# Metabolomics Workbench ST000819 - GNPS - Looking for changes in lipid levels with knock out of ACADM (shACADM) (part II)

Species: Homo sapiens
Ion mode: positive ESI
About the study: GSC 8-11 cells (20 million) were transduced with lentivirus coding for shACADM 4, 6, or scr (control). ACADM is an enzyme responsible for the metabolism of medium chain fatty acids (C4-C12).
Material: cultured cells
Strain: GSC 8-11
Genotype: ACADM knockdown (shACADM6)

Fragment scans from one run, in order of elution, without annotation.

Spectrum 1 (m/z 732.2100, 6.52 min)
mz,intensity
184.0720,100
185.0753,9
591.5229,12

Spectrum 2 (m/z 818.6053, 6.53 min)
mz,intensity
184.0730,20
633.5723,4
677.5483,5
760.5820,100
818.6058,74

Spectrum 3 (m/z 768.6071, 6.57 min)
mz,intensity
184.0728,24
627.5301,100
760.5805,20

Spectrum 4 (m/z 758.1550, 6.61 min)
mz,intensity
184.0718,100

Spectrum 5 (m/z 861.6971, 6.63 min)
mz,intensity
184.0724,19
760.5812,100
761.5854,16

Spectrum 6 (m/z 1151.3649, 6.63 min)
mz,intensity
184.0718,6
723.4919,7
748.5802,6
760.5814,93
782.5629,100
1151.3571,42

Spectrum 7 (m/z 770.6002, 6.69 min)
mz,intensity
184.0731,18
627.5329,3
628.5363,5
629.5402,38
770.5930,100

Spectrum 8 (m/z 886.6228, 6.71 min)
mz,intensity
184.0730,12
656.5626,2
670.5834,2
786.5978,13
787.6002,3
842.5453,1
869.6051,1
886.6290,100

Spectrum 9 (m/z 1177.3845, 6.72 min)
mz,intensity
184.0714,14
723.4932,14
748.5845,13
760.5811,54
761.5818,18
762.5801,13
768.5844,6
774.5807,4
774.6104,5
782.5612,24
782.5873,6
783.5822,7
786.5941,100
787.5862,15
808.5301,4
808.5821,82
809.5858,11
810.5978,23
811.5817,4
811.6139,4
832.5973,4

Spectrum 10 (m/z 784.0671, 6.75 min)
mz,intensity
184.0727,100
185.0747,16
506.3479,7
577.5162,28
600.4932,36
705.2818,13
724.4846,35
757.4783,5
760.5774,14
761.5995,9
762.5931,32
775.5997,27
782.5430,5

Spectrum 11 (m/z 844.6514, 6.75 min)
mz,intensity
184.0730,13
659.5869,11
786.5972,100

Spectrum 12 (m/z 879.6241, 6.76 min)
mz,intensity
102.0545,14
184.0724,8
307.3073,10
352.3281,21
413.3077,14
524.3295,6
594.3125,24
645.5640,5
651.4929,3
651.5349,35
663.5716,83
748.5629,8
748.5865,20
748.6340,6
762.6035,6
792.5487,52
792.5720,28
819.5164,5
821.6255,42
862.5929,61
862.6765,5
879.6264,100

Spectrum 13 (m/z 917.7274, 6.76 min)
mz,intensity
184.0725,11
657.5853,5
786.5928,100
917.7236,98

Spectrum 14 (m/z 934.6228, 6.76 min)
mz,intensity
657.5802,100
917.6088,16
934.6367,17

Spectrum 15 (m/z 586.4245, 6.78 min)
mz,intensity
387.2903,4
418.2491,15
474.3143,59
509.3243,4
530.3644,14
530.3846,20
551.5098,9
586.4282,100

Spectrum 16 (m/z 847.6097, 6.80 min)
mz,intensity
184.0719,9
631.5631,100
760.5826,12
789.6075,26
830.5847,16

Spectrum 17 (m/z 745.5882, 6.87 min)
mz,intensity
184.0729,22
185.0763,6
603.5322,18
604.5339,100

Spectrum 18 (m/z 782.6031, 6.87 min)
mz,intensity
184.0737,35
565.5549,7
566.5565,49
599.5034,5
641.5482,100
723.4934,10
765.5814,22

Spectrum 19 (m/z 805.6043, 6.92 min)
mz,intensity
184.0725,12
520.3016,8
589.5528,17
746.6005,8
747.6058,100
788.5738,22

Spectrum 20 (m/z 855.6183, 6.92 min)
mz,intensity
102.0563,5
184.0735,9
352.3175,5
570.3173,12
627.5310,54
639.5685,28
768.5486,57
796.6138,6
797.6211,100
838.5926,33

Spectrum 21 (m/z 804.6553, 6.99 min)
mz,intensity
184.0725,11
746.6023,100
804.6519,20

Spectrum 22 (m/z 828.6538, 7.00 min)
mz,intensity
184.0721,11
770.6027,100
828.6458,40

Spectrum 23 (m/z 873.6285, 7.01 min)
mz,intensity
184.0718,11
657.5756,94
772.6120,7
786.5959,10
814.6209,14
815.6176,100
856.5979,16

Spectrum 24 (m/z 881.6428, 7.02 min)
mz,intensity
102.0552,10
184.0720,9
352.3194,5
406.3698,4
542.2841,8
596.3319,13
653.5501,5
665.5813,65
794.5965,25
822.6338,8
823.6345,100
864.6056,69
881.6387,76

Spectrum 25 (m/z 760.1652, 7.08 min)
mz,intensity
184.0719,100
185.0758,4
619.5499,6

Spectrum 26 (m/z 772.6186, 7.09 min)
mz,intensity
184.0727,32
629.5469,11
630.5504,16
631.5532,100

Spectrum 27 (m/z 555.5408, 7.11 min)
mz,intensity
264.2668,12
265.2698,28
266.2724,27
267.2772,6
283.2783,5
284.2838,4
519.5212,8
535.5249,7
537.5295,100
538.5381,20
555.5414,24

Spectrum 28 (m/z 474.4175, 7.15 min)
mz,intensity
147.0788,4
165.0901,31
166.0933,16
207.1003,100
208.1037,71
432.3896,17

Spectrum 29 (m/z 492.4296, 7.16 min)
mz,intensity
165.0902,5
166.0934,4
207.1003,17
208.1035,23
209.1054,11
475.4036,100
492.4295,32

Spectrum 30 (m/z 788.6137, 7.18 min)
mz,intensity
86.0977,1
124.9991,2
184.0710,20
184.8560,2
184.9616,1
185.0648,1
185.1666,1
524.3682,2
786.0877,6
788.6090,100

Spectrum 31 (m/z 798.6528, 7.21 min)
mz,intensity
184.0729,87
185.0769,4
655.5635,7
656.5690,12
657.5705,100
788.6089,6
789.6172,15
790.6213,12

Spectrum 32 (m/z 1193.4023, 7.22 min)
mz,intensity
184.0742,4
627.5319,4
720.5450,5
751.5167,4
788.6100,91
789.5974,6
790.6198,5
810.5964,100
1193.3932,78

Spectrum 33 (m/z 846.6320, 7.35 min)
mz,intensity
184.0724,12
661.6016,4
705.5762,15
788.6116,84
846.6333,100

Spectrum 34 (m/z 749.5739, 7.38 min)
mz,intensity
184.0726,100
185.0763,19
606.5530,17
607.5546,14
608.5573,78

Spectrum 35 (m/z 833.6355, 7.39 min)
mz,intensity
102.0550,4
184.0721,17
548.3315,5
605.5469,28
617.5856,20
648.5978,5
650.5797,6
746.5972,100
774.5763,12
775.6359,8
816.6075,34

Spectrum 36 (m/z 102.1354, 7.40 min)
mz,intensity
58.0692,17
60.0481,100
60.0837,35
74.0995,12

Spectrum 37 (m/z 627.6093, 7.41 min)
mz,intensity
59.0636,10
59.0738,2
60.0666,3
264.2625,7
266.2834,4
296.3256,1
413.2687,5
530.5542,3
534.5996,4
535.5977,6
548.5134,3
548.5422,4
550.5306,3
550.5562,5
568.5660,2
588.5243,1
627.6143,100

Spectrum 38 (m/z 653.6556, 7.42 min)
mz,intensity
88.1138,27
264.2692,5
530.5179,2
548.5377,27
566.5498,11
653.6494,100

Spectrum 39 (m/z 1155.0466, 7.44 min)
mz,intensity
588.5293,100
589.4809,11
589.5285,16
1155.0342,80

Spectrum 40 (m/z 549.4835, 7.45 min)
mz,intensity
121.1001,1
237.2224,1
239.2343,1
252.2682,1
253.2679,1
264.2667,10
265.2702,11
282.2771,1
283.2802,2
313.2699,1
489.2481,1
519.5262,2
531.5321,3
549.4858,100

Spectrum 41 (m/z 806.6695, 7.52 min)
mz,intensity
143.1542,7
363.2864,5
390.2759,25
391.3202,5
417.3351,61
540.3447,5
663.4487,17
665.5831,100
705.5568,5
748.6191,26

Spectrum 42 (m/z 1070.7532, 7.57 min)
mz,intensity
607.3858,8
663.4482,100
680.4736,29
1070.7502,15

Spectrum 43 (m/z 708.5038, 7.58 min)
mz,intensity
495.2632,10
551.3249,14
565.5523,6
566.5541,6
567.5579,43
607.3856,25
663.4503,50
708.5080,100

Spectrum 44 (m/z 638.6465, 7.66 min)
mz,intensity
59.0636,21
74.0987,21
264.2660,5
281.2919,4
282.2751,7
289.2505,5
290.2538,5
299.3037,5
310.3107,6
313.2735,11
314.2745,19
315.2796,13
327.3388,4
337.2682,4
338.2761,6
339.2823,11
340.2928,9
341.2955,8
363.2882,6
364.2910,15
365.2928,14
523.4692,8
562.5535,6
565.5634,89
601.5099,5
603.5227,100
620.6013,12
621.5347,38

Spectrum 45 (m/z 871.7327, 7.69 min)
mz,intensity
184.0722,14
686.6121,5
813.6787,100
871.7275,25

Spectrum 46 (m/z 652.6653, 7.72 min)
mz,intensity
59.0631,3
88.1135,11
309.3264,1
310.2990,1
327.3316,2
565.5630,16
594.5616,1
650.5670,2
652.6594,100

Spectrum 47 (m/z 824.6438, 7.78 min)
mz,intensity
184.0723,11
683.5926,14
824.6439,100

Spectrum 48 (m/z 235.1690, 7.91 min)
mz,intensity
57.0754,4
86.0981,2
98.9759,3
101.1172,1
118.1245,13
123.0525,2
147.0750,1
152.0798,1
179.1052,17
218.1057,3
235.1688,100

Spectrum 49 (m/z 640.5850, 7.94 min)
mz,intensity
88.1143,2
264.2652,2
265.2688,2
339.2885,13
340.2911,24
341.2925,15
577.5707,10
595.5845,5
603.5220,2
605.5358,35
623.5503,5
640.5775,100

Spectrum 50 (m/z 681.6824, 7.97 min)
mz,intensity
59.0628,10
88.1134,22
496.2629,11
552.3348,18
576.5700,11
594.5865,7
608.3723,6
608.4009,16
664.4504,100
681.6859,77

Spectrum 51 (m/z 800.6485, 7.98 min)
mz,intensity
184.0721,11
659.5955,20
741.5646,1
800.6443,100
